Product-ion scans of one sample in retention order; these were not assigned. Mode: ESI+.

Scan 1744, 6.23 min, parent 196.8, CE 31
mz | 167.0 | 164.0 | 179.1 | 165.0 | 178.1 | 153.0 | 154.1 | 168.2 | 169.0 | 137.1 | 151.2 | 166.3 | 183.1 | 152.1 | 161.2 | 181.1 | 123.1 | 150.1 | 141.0 | 139.2 | 136.3 | 95.1 | 155.2 | 197.0 | 185.0 | 180.1 | 85.1 | 133.1
Rel. Int. | 999 | 480 | 449 | 296 | 256 | 136 | 131 | 127 | 114 | 107 | 107 | 99 | 84 | 75 | 60 | 43 | 43 | 43 | 42 | 42 | 37 | 34 | 33 | 31 | 30 | 30 | 28 | 22

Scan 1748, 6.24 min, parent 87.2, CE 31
mz | 55.1 | 69.1 | 57.2
Rel. Int. | 999 | 579 | 93

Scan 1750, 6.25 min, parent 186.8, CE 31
mz | 169.0 | 155.0 | 143.1 | 168.2 | 159.1 | 141.0 | 154.0 | 170.0 | 157.1 | 127.1 | 187.0 | 173.0 | 146.1 | 123.2 | 140.1 | 145.1 | 141.9 | 126.1 | 158.0 | 129.1 | 151.2 | 111.1 | 144.1 | 99.2 | 113.0 | 110.2 | 112.0 | 139.1
Rel. Int. | 999 | 779 | 478 | 234 | 154 | 125 | 113 | 97 | 96 | 93 | 83 | 80 | 70 | 69 | 69 | 67 | 62 | 48 | 47 | 47 | 47 | 42 | 39 | 37 | 35 | 28 | 26 | 25

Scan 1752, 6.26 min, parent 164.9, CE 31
mz | 133.1 | 132.4
Rel. Int. | 999 | 66

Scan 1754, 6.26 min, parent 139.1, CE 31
mz | 121.1 | 107.1 | 139.1 | 125.1
Rel. Int. | 999 | 582 | 132 | 119

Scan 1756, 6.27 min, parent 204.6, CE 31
mz | 161.0 | 187.1 | 186.1 | 178.9 | 172.0 | 173.0 | 160.0 | 177.1 | 174.9 | 159.1 | 170.1 | 158.2 | 176.0 | 173.9 | 169.2 | 149.1 | 190.0 | 126.2 | 191.1 | 188.1 | 193.1 | 154.2 | 163.1 | 189.0 | 162.0 | 204.5 | 145.1
Rel. Int. | 999 | 481 | 356 | 256 | 226 | 207 | 136 | 105 | 98 | 87 | 86 | 72 | 70 | 59 | 51 | 49 | 45 | 40 | 35 | 34 | 34 | 30 | 30 | 26 | 26 | 24 | 23

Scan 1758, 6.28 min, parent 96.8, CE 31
mz | 79.1 | 68.7 | 69.3 | 55.4 | 65.0 | 66.8
Rel. Int. | 999 | 375 | 350 | 212 | 59 | 49

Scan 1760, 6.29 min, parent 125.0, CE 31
mz | 107.0 | 93.0 | 125.0
Rel. Int. | 999 | 109 | 94

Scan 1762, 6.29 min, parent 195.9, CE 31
mz | 164.1
Rel. Int. | 999

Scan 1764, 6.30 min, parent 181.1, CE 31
mz | 148.9 | 134.2 | 133.1 | 135.1 | 163.1 | 162.1 | 132.2
Rel. Int. | 999 | 644 | 441 | 166 | 61 | 42 | 26

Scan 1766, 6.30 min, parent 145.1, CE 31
mz | 127.0 | 85.1 | 99.1 | 101.0 | 86.1 | 103.1 | 98.1
Rel. Int. | 999 | 355 | 226 | 53 | 25 | 23 | 22

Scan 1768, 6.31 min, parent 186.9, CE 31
mz | 169.0 | 168.1 | 153.9 | 143.0 | 155.0 | 126.1 | 159.0 | 141.1 | 158.1 | 140.1 | 142.2 | 157.0 | 170.0 | 144.1 | 187.0 | 145.0 | 111.1 | 156.0 | 173.0 | 160.0 | 129.1 | 139.1 | 151.0 | 110.0 | 174.0 | 138.2 | 116.1 | 127.1
Rel. Int. | 999 | 626 | 486 | 474 | 466 | 270 | 270 | 262 | 220 | 190 | 165 | 164 | 163 | 145 | 118 | 100 | 97 | 90 | 86 | 85 | 81 | 70 | 62 | 62 | 62 | 51 | 49 | 47

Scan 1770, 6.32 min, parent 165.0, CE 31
mz | 133.0 | 132.0 | 134.0 | 118.0
Rel. Int. | 999 | 444 | 236 | 97

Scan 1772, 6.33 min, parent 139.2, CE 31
mz | 121.1 | 107.1 | 139.0 | 125.1 | 95.1 | 83.1 | 122.2
Rel. Int. | 999 | 582 | 127 | 120 | 31 | 21 | 21

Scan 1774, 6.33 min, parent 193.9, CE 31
mz | 149.1 | 162.0 | 175.1 | 165.0 | 147.0 | 161.0 | 121.0 | 163.1 | 176.0 | 166.1 | 151.0 | 179.9 | 148.0 | 150.2 | 152.1 | 177.1 | 135.1 | 163.9 | 180.9 | 179.0 | 133.1 | 137.0 | 123.1 | 184.2 | 183.0 | 117.1 | 131.2 | 158.1
Rel. Int. | 999 | 612 | 443 | 359 | 347 | 252 | 137 | 134 | 133 | 104 | 73 | 72 | 67 | 63 | 54 | 50 | 45 | 42 | 39 | 39 | 37 | 37 | 36 | 33 | 30 | 21 | 21 | 20

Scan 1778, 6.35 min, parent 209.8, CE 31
mz | 177.9 | 139.0 | 177.1 | 167.0 | 192.1 | 191.1 | 179.9 | 163.1 | 164.1 | 182.0 | 181.1 | 179.1 | 166.0 | 124.1 | 195.0 | 193.1 | 165.1 | 195.9 | 149.2 | 135.2 | 176.3 | 162.4
Rel. Int. | 999 | 195 | 180 | 157 | 122 | 113 | 109 | 90 | 89 | 87 | 54 | 50 | 42 | 36 | 32 | 30 | 27 | 24 | 24 | 23 | 23 | 20

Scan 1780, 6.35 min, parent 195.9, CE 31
mz | 164.0
Rel. Int. | 999

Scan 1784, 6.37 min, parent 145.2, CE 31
mz | 127.0 | 85.1 | 99.1 | 101.0 | 86.2 | 102.1 | 98.2
Rel. Int. | 999 | 276 | 224 | 33 | 26 | 25 | 21

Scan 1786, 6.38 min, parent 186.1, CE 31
mz | 153.9 | 167.1 | 110.1 | 169.0 | 168.0 | 153.2 | 157.1 | 143.0 | 139.1 | 126.1 | 170.0 | 141.0 | 140.0 | 149.2 | 171.9 | 158.1 | 123.2 | 155.0 | 111.2 | 125.1 | 142.0 | 156.1 | 159.1 | 151.1 | 109.0 | 138.2 | 127.2 | 186.5
Rel. Int. | 999 | 693 | 575 | 356 | 242 | 153 | 143 | 115 | 114 | 98 | 90 | 79 | 75 | 72 | 69 | 67 | 55 | 48 | 42 | 37 | 34 | 33 | 30 | 30 | 26 | 24 | 22 | 20

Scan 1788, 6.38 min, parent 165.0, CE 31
mz | 133.0 | 132.0 | 134.0 | 118.0 | 149.9 | 150.9
Rel. Int. | 999 | 499 | 292 | 117 | 30 | 21

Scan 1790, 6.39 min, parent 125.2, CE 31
mz | 107.0 | 93.1 | 125.1 | 97.1
Rel. Int. | 999 | 117 | 103 | 24

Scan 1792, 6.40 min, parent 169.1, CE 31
mz | 151.1 | 137.0 | 141.1 | 150.3 | 123.0 | 152.1 | 107.1 | 140.2 | 136.1 | 109.1 | 132.1 | 154.7 | 125.1 | 133.0 | 126.1
Rel. Int. | 999 | 724 | 338 | 235 | 166 | 70 | 61 | 53 | 45 | 38 | 37 | 37 | 27 | 25 | 24

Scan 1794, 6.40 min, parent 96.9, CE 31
mz | 79.1 | 69.2 | 55.2 | 97.1 | 59.2 | 67.2 | 65.0
Rel. Int. | 999 | 855 | 298 | 108 | 44 | 26 | 26

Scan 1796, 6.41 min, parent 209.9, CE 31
mz | 177.9 | 164.0 | 163.0 | 139.1 | 167.2 | 191.0 | 182.0 | 180.0 | 192.0
Rel. Int. | 999 | 68 | 56 | 51 | 50 | 34 | 32 | 32 | 32

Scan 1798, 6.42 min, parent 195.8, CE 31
mz | 164.1
Rel. Int. | 999

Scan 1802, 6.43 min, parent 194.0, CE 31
mz | 162.0 | 149.0 | 175.0 | 147.0 | 179.8 | 165.0 | 176.1 | 166.1
Rel. Int. | 999 | 196 | 98 | 95 | 58 | 55 | 43 | 22

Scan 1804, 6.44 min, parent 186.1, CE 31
mz | 167.0 | 110.1 | 169.0 | 168.1 | 153.9 | 156.9 | 170.0 | 139.2 | 143.1 | 141.0 | 158.2 | 126.2 | 153.3 | 140.1 | 155.0 | 123.2 | 149.1 | 111.2 | 125.1 | 151.2 | 129.1 | 142.0 | 159.1 | 145.1 | 138.1 | 95.1 | 104.0 | 97.1
Rel. Int. | 999 | 740 | 540 | 330 | 303 | 225 | 216 | 161 | 154 | 119 | 98 | 96 | 94 | 94 | 90 | 87 | 84 | 83 | 73 | 69 | 54 | 52 | 47 | 36 | 36 | 35 | 24 | 24

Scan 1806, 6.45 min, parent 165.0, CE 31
mz | 133.0 | 132.0 | 134.0 | 118.1 | 149.9 | 151.0
Rel. Int. | 999 | 559 | 318 | 127 | 31 | 20

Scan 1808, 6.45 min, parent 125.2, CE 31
mz | 107.1 | 125.1 | 93.1
Rel. Int. | 999 | 107 | 106

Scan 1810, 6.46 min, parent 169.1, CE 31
mz | 151.1 | 137.0 | 141.2 | 123.2 | 150.2 | 107.1 | 152.1 | 109.1 | 149.0 | 140.3 | 126.1 | 125.0 | 133.2
Rel. Int. | 999 | 514 | 298 | 164 | 160 | 83 | 54 | 43 | 33 | 30 | 25 | 23 | 20

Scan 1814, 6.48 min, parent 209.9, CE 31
mz | 177.9 | 164.1 | 163.1 | 139.1 | 167.1 | 191.1 | 182.0 | 179.9 | 192.0
Rel. Int. | 999 | 60 | 55 | 39 | 38 | 25 | 25 | 24 | 21

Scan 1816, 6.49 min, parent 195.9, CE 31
mz | 164.1
Rel. Int. | 999

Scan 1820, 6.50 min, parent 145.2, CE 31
mz | 127.1 | 99.1 | 85.1 | 102.0 | 101.0 | 98.4
Rel. Int. | 999 | 268 | 162 | 48 | 47 | 31

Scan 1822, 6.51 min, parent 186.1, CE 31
mz | 167.0 | 110.1 | 169.0 | 170.1 | 168.3 | 157.1 | 139.1 | 154.0 | 143.0 | 141.1 | 123.2 | 149.2 | 140.1 | 125.2 | 126.2 | 120.0 | 155.0 | 153.0 | 95.2 | 151.1 | 158.2 | 111.2 | 104.1 | 159.0 | 138.2 | 109.4 | 77.1 | 97.2
Rel. Int. | 999 | 615 | 601 | 466 | 438 | 229 | 179 | 176 | 164 | 133 | 107 | 105 | 105 | 81 | 78 | 75 | 74 | 74 | 72 | 71 | 71 | 65 | 58 | 49 | 46 | 43 | 40 | 39

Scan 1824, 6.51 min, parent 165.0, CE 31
mz | 133.0 | 132.0 | 134.0 | 118.0 | 149.9
Rel. Int. | 999 | 382 | 234 | 91 | 20

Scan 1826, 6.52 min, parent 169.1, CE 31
mz | 151.1 | 137.0 | 141.1 | 123.1 | 150.2 | 107.2 | 152.1 | 140.3 | 109.2 | 149.1 | 125.1 | 124.2 | 136.1
Rel. Int. | 999 | 395 | 311 | 165 | 151 | 68 | 56 | 47 | 40 | 36 | 31 | 28 | 20

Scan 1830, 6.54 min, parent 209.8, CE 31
mz | 177.9 | 163.0 | 164.0 | 139.1 | 167.1 | 191.0 | 192.1 | 180.0
Rel. Int. | 999 | 61 | 61 | 38 | 32 | 25 | 23 | 22

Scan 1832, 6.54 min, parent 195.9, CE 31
mz | 164.1
Rel. Int. | 999

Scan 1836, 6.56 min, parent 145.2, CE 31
mz | 127.0 | 99.1 | 85.1 | 102.0 | 101.0 | 98.2
Rel. Int. | 999 | 294 | 192 | 44 | 35 | 24

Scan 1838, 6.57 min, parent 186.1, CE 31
mz | 169.0 | 167.1 | 110.1 | 170.0 | 168.2 | 123.1 | 157.1 | 139.1 | 143.1 | 154.0 | 141.0 | 151.1 | 153.1 | 120.1 | 140.1 | 126.1 | 111.1 | 104.1 | 149.1 | 95.1 | 159.1 | 155.0 | 158.1 | 125.1 | 129.2 | 142.1 | 150.4 | 138.2
Rel. Int. | 999 | 898 | 745 | 553 | 410 | 197 | 187 | 187 | 162 | 142 | 119 | 103 | 98 | 95 | 92 | 86 | 78 | 78 | 75 | 73 | 62 | 61 | 61 | 51 | 47 | 47 | 38 | 38

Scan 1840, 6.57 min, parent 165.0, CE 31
mz | 133.0 | 132.0 | 133.9 | 118.0 | 149.9 | 135.0
Rel. Int. | 999 | 609 | 354 | 145 | 39 | 25

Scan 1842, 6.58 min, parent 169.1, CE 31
mz | 151.1 | 141.1 | 137.1 | 123.2 | 150.2 | 107.1 | 152.1 | 149.0 | 109.2 | 140.1 | 125.2 | 124.2
Rel. Int. | 999 | 266 | 263 | 169 | 140 | 58 | 42 | 40 | 34 | 25 | 23 | 20

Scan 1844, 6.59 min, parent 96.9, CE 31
mz | 79.1 | 69.0 | 55.1
Rel. Int. | 999 | 157 | 114

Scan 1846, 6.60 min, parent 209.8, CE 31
mz | 177.9 | 163.1 | 164.0 | 139.1 | 167.1 | 191.0
Rel. Int. | 999 | 73 | 59 | 38 | 31 | 23

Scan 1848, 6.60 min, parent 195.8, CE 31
mz | 163.9
Rel. Int. | 999

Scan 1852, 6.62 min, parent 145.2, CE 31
mz | 127.1 | 99.1 | 85.1 | 102.1 | 126.3 | 101.0 | 98.0
Rel. Int. | 999 | 307 | 189 | 58 | 42 | 32 | 27

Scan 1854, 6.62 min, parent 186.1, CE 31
mz | 169.0 | 167.1 | 110.2 | 170.1 | 168.2 | 123.1 | 157.1 | 139.1 | 143.0 | 151.1 | 140.1 | 153.9 | 120.1 | 95.0 | 149.2 | 141.1 | 158.2 | 111.2 | 153.0 | 126.2 | 159.2 | 104.1 | 142.3 | 155.1 | 77.2 | 107.3 | 125.4 | 138.1
Rel. Int. | 999 | 944 | 678 | 591 | 331 | 212 | 191 | 182 | 137 | 129 | 124 | 111 | 101 | 86 | 80 | 74 | 69 | 68 | 64 | 64 | 58 | 54 | 48 | 47 | 44 | 42 | 40 | 36

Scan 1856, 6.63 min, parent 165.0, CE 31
mz | 133.0 | 132.0 | 134.0 | 118.0 | 149.9 | 135.0 | 147.0 | 150.9
Rel. Int. | 999 | 632 | 360 | 150 | 40 | 28 | 23 | 22

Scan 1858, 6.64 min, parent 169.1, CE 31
mz | 151.1 | 141.1 | 137.1 | 123.1 | 150.2 | 107.2 | 152.2 | 149.0 | 109.1 | 140.2 | 122.3
Rel. Int. | 999 | 300 | 208 | 174 | 145 | 63 | 47 | 42 | 34 | 26 | 20

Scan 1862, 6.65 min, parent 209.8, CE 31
mz | 177.9 | 163.0 | 164.0 | 139.2 | 167.1 | 191.1 | 192.0
Rel. Int. | 999 | 64 | 54 | 40 | 34 | 23 | 20

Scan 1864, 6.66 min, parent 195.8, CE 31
mz | 164.1
Rel. Int. | 999

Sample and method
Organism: Rattus norvegicus
Acquired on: Thermo Q Exactive Orbitrap
Sample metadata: material: brain tissue; method: positive mode, reversed phase C18-PFP; chromatography: Reversed phase; ACE Excel 2 C18-PFP (100 x 2.1mm, 2um)
Study: Cocaine administration and withdrawal
Repository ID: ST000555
